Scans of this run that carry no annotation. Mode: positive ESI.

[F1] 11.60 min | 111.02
{"peaks": [[102.9570, 753], [108.5181, 999]]}

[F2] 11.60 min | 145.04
{"peaks": [[103.9558, 100], [104.0090, 52], [121.9662, 665], [122.0193, 999]]}

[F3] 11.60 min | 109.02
{"peaks": [[109.0649, 222], [109.0762, 999], [109.1013, 514]]}

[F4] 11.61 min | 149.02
{"peaks": [[103.0544, 8], [103.9559, 7], [105.0336, 178], [107.9064, 8], [107.9508, 80], [111.0442, 5], [113.9636, 16], [121.0284, 155], [121.0395, 24], [121.0656, 5], [121.0755, 5], [121.1011, 18], [121.9661, 40], [123.9591, 7], [125.9612, 46], [130.9663, 137], [131.0491, 28], [132.9646, 24], [141.9694, 35], [149.0231, 999]]}

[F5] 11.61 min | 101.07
{"peaks": [[100.9569, 34], [100.9885, 38], [101.0604, 270], [101.0713, 999], [101.0792, 206]]}

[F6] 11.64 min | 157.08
{"peaks": [[105.9552, 39], [113.9638, 65], [115.9398, 14], [115.9644, 999], [116.9721, 31], [121.1009, 12], [123.9657, 32], [126.9554, 256], [133.9498, 157], [133.9743, 160], [139.0754, 18], [139.1118, 13], [142.9780, 18], [144.9659, 97], [151.9604, 49], [151.9789, 18], [157.0836, 251]]}

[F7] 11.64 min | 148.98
{"peaks": [[105.0336, 771], [107.9506, 513], [111.0444, 33], [113.9636, 32], [115.9701, 89], [121.0285, 600], [121.0395, 92], [121.1012, 66], [121.9661, 122], [125.9610, 281], [130.9663, 982], [131.0490, 107], [132.9642, 35], [138.9857, 26], [141.8201, 21], [141.9689, 32], [148.9768, 999]]}

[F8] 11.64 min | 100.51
{"peaks": [[100.0760, 999], [100.1124, 54], [100.9570, 54], [100.9882, 7]]}

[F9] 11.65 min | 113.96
{"peaks": [[113.9638, 999], [114.0914, 899]]}

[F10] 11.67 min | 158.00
{"peaks": [[102.0917, 32], [106.9921, 801], [111.9685, 97], [115.9643, 13], [125.0025, 999], [129.9788, 12], [139.9818, 42], [158.0029, 48]]}

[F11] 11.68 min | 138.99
{"peaks": [[111.0442, 12], [111.0808, 13], [113.9638, 275], [114.9708, 31], [115.9702, 999], [116.0021, 15], [116.9721, 241], [121.0285, 105], [121.0385, 56], [121.1010, 52], [124.9776, 16], [131.9742, 38]]}

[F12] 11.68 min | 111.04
{"peaks": [[102.9564, 324], [106.0153, 226], [111.0439, 999]]}

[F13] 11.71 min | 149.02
{"peaks": [[103.0553, 6], [105.0337, 267], [107.0851, 6], [107.9506, 233], [111.0443, 8], [112.9558, 6], [113.9635, 10], [115.9701, 61], [121.0284, 138], [121.1009, 20], [121.9663, 21], [125.9610, 139], [130.9663, 412], [131.0491, 23], [138.9857, 29], [143.9643, 7], [149.0231, 999]]}

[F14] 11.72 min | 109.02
{"peaks": [[109.0648, 463], [109.0763, 452], [109.1013, 999]]}

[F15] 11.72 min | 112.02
{"peaks": [[100.9569, 999]]}

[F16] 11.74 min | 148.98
{"peaks": [[105.0337, 379], [107.0857, 12], [107.9506, 458], [111.0440, 30], [112.9561, 13], [113.8884, 8], [113.9639, 16], [115.9701, 121], [121.0285, 241], [121.0642, 9], [121.1015, 14], [121.9661, 27], [125.9610, 264], [130.9663, 825], [131.0492, 48], [138.9862, 63], [148.9768, 999]]}

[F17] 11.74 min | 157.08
{"peaks": [[105.9553, 180], [111.0806, 41], [112.9764, 42], [113.9639, 122], [115.9394, 23], [115.9645, 593], [121.1008, 34], [122.9690, 29], [123.9656, 50], [126.9554, 999], [129.0703, 24], [131.9741, 39], [133.9500, 544], [133.9740, 150], [139.0751, 85], [139.1117, 109], [142.9781, 123], [144.9659, 328], [151.9603, 259], [157.0836, 445]]}

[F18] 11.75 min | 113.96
{"peaks": [[108.9586, 16], [113.9638, 999]]}

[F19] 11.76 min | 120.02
{"peaks": [[102.0132, 115], [102.0919, 81], [113.9644, 40], [114.9709, 975], [120.0236, 999]]}

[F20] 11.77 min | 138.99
{"peaks": [[113.9638, 104], [114.9711, 31], [115.9702, 999], [116.9723, 65], [121.0284, 38], [121.1012, 19], [131.9744, 18]]}

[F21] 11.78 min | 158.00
{"peaks": [[102.0915, 19], [106.9921, 823], [111.9685, 128], [116.9663, 16], [125.0025, 999], [129.9790, 28], [139.9627, 21], [139.9821, 16], [158.0031, 42]]}

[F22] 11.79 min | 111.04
{"peaks": [[111.0443, 433], [111.0555, 90], [111.0807, 999], [111.0918, 155]]}

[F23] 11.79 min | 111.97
{"peaks": [[106.9631, 107], [111.9685, 999]]}

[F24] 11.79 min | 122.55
{"peaks": [[100.0247, 22], [104.0088, 12], [105.0339, 22], [115.9702, 16], [116.9662, 999], [117.1159, 12], [117.9662, 499]]}

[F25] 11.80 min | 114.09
{"peaks": [[102.8868, 18], [108.9584, 101], [114.0915, 999]]}

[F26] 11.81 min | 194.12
{"peaks": [[101.9518, 13], [107.0494, 16], [113.9635, 45], [116.9662, 25], [118.9545, 52], [119.9620, 13], [123.1312, 12], [124.9678, 22], [129.9463, 17], [130.8915, 12], [135.0439, 270], [141.9701, 599], [142.9780, 225], [147.9568, 76], [152.9626, 61], [156.9575, 105], [170.9135, 85], [170.9728, 999], [188.9242, 231], [194.1172, 720]]}

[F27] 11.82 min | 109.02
{"peaks": [[109.0648, 482], [109.0761, 203], [109.1014, 999]]}

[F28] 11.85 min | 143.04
{"peaks": [[101.0710, 13], [101.9404, 10], [101.9508, 36], [102.0131, 114], [107.0856, 19], [113.9637, 253], [114.9660, 513], [116.9662, 92], [117.9665, 147], [118.9635, 58], [119.9511, 21], [119.9613, 35], [120.0236, 999], [121.0373, 10], [123.9372, 10], [125.0599, 14], [125.0957, 63], [128.9210, 10], [131.9741, 52], [132.9768, 151], [140.9821, 44]]}

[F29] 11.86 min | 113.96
{"peaks": [[108.9583, 36], [113.9638, 999]]}

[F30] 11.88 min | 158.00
{"peaks": [[106.9922, 809], [111.9685, 141], [125.0025, 999], [129.9789, 25], [139.9629, 27], [158.0028, 37]]}

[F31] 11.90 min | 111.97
{"peaks": [[106.9631, 78], [111.9685, 999]]}

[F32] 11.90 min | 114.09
{"peaks": [[108.9584, 101], [114.0915, 999]]}

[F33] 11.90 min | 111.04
{"peaks": [[111.0444, 414], [111.0555, 77], [111.0806, 999], [111.0919, 144]]}

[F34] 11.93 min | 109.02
{"peaks": [[107.0856, 999]]}

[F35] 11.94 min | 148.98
{"peaks": [[103.0547, 35], [105.0338, 819], [107.9506, 514], [113.9635, 28], [115.9701, 258], [121.0286, 508], [121.1012, 88], [121.9665, 19], [125.9610, 296], [130.9663, 883], [131.0490, 143], [131.0851, 34], [138.9861, 148], [143.9648, 24], [148.9770, 999]]}

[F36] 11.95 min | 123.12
{"peaks": [[100.0245, 25], [105.0334, 87], [113.9639, 33], [116.9664, 342], [117.9662, 999], [123.1167, 497]]}

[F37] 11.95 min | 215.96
{"peaks": [[113.9634, 19], [157.0002, 18], [174.9376, 111], [192.9480, 999], [194.9438, 30], [210.9376, 32], [210.9578, 36], [215.9634, 227]]}

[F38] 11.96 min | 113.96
{"peaks": [[108.9585, 26], [113.9638, 999]]}

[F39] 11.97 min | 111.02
{"peaks": [[111.0443, 706], [111.0807, 999], [111.0918, 185]]}

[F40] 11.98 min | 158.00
{"peaks": [[106.9922, 810], [111.9685, 180], [125.0025, 999], [129.9788, 38], [139.9631, 22], [158.0035, 36]]}

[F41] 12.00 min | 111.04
{"peaks": [[111.0444, 400], [111.0806, 999], [111.0917, 127]]}

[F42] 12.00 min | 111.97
{"peaks": [[106.9633, 66], [111.9685, 999]]}

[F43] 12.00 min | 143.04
{"peaks": [[101.9403, 14], [101.9505, 20], [102.0133, 128], [107.0855, 19], [113.0885, 12], [113.9639, 245], [114.9657, 531], [116.9663, 65], [117.9662, 154], [118.9432, 14], [118.9630, 65], [119.9611, 12], [120.0236, 999], [125.0962, 64], [131.9740, 51], [132.9763, 147], [140.9825, 46]]}

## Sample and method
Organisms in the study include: Homo sapiens, Felis catus
Instrument: qExactive
Method: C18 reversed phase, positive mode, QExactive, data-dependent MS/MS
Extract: 70% methanol swab extract
Study: Fermentation Festival Samples GNPS
